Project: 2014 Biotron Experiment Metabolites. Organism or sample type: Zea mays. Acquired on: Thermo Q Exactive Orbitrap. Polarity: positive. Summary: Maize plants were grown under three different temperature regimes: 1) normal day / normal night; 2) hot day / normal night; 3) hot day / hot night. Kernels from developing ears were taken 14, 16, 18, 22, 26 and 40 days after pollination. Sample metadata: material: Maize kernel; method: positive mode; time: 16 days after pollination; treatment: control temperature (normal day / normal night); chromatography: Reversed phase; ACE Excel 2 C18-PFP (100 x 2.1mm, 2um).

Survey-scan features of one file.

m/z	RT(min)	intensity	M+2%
353.2302	10.64	1.6e5	-
295.2278	10.64	1.1e5	-
226.1275	10.64	9.5e4	-
348.2736	10.64	9.2e4	-
350.2303	10.64	9.0e4	-
195.1383	10.64	6.0e4	-
185.1542	10.64	5.5e4	-
82.0200	10.65	1.1e5	-
287.5785	10.65	8.1e4	-
122.5818	10.65	7.7e4	-
136.0221	10.66	1.7e5	-
184.4858	10.66	5.1e4	-
102.0079	10.68	3.0e5	-
102.0650	10.68	1.1e5	-
122.5123	10.68	8.4e4	-
174.5837	10.68	5.6e4	-
226.1809	10.69	5.1e5	-
182.5991	10.69	1.5e5	-
155.1067	10.69	9.7e4	-
266.1725	10.70	3.7e5	-
427.2676	10.70	3.7e5	-
73.5325	10.70	1.8e5	-
83.5175	10.70	1.6e5	-
121.0655	10.70	1.1e5	-
91.5052	10.71	9.4e4	-
321.2043	10.71	5.5e4	-
83.0634	10.72	1.7e5	-
88.5099	10.72	8.5e4	-
184.1229	10.72	5.4e4	-
137.0602	10.72	5.1e4	-
125.0457	10.73	7.2e4	-
82.5381	10.74	1.8e5	-
227.1650	10.74	9.9e4	-
209.0430	10.74	8.4e4	-
230.2123	10.77	5.6e4	-
82.0230	10.78	5.0e5	-
110.0511	10.78	5.9e4	-
126.9901	10.78	4.9e4	-
214.1807	10.81	4.0e5	-
227.1259	10.81	1.0e5	-
181.1228	10.81	5.1e4	-
82.0199	10.83	9.9e4	-
83.0414	10.83	5.9e4	-
102.0069	10.84	3.0e5	-
123.0811	10.84	6.3e4	-
236.1629	10.85	4.1e5	-
88.5100	10.85	7.8e4	-
246.1528	10.85	6.6e4	-
113.0715	10.85	5.2e4	-
210.1858	10.85	5.0e4	-
167.5942	10.86	5.8e4	-
139.0759	10.86	5.3e4	-
83.5175	10.87	1.5e5	-
265.2164	10.91	9.2e4	-
139.1118	10.91	8.2e4	-
82.5193	10.91	6.5e4	-
223.6198	10.92	3.8e5	-
348.2146	10.92	7.9e4	-
309.1673	10.92	6.0e4	-
184.4859	10.92	5.3e4	-
308.2213	10.93	1.2e5	-
233.1622	10.93	1.1e5	-
211.1802	10.93	6.6e4	-
239.0916	10.94	1.6e5	-
151.1122	10.94	7.2e4	-
102.0661	10.94	6.9e4	-
109.0654	10.94	6.0e4	-
207.0654	10.95	1.3e5	-
130.5217	10.98	1.2e5	-
128.0547	10.98	5.7e4	-
73.5324	10.99	1.7e5	-
83.5175	10.99	1.7e5	-
91.5053	10.99	9.3e4	-
180.5831	10.99	8.2e4	-
160.0700	11.00	1.2e5	-
187.1260	11.00	9.7e4	-
207.5018	11.00	4.9e4	-
307.2253	11.01	6.2e4	-
123.1174	11.01	5.5e4	-
123.5458	11.02	1.5e5	-
122.5118	11.04	8.4e4	-
195.1379	11.04	5.4e4	-
125.0965	11.05	1.3e5	-
271.1885	11.05	5.4e4	-
193.1589	11.05	4.9e4	-
163.1122	11.07	4.1e5	-
331.2471	11.07	3.8e5	-
226.1275	11.07	2.7e5	-
295.2279	11.07	2.0e5	-
114.0170	11.07	1.1e5	-
122.5817	11.08	6.9e4	-
352.2464	11.08	6.7e4	-
82.0199	11.10	8.6e4	-
88.5099	11.10	7.9e4	-
305.2083	11.11	3.4e5	-
176.1393	11.11	1.0e5	-
453.1882	11.11	6.9e4	-
196.5965	11.11	6.4e4	-
231.1592	11.11	6.0e4	-
248.1625	11.12	2.1e5	-
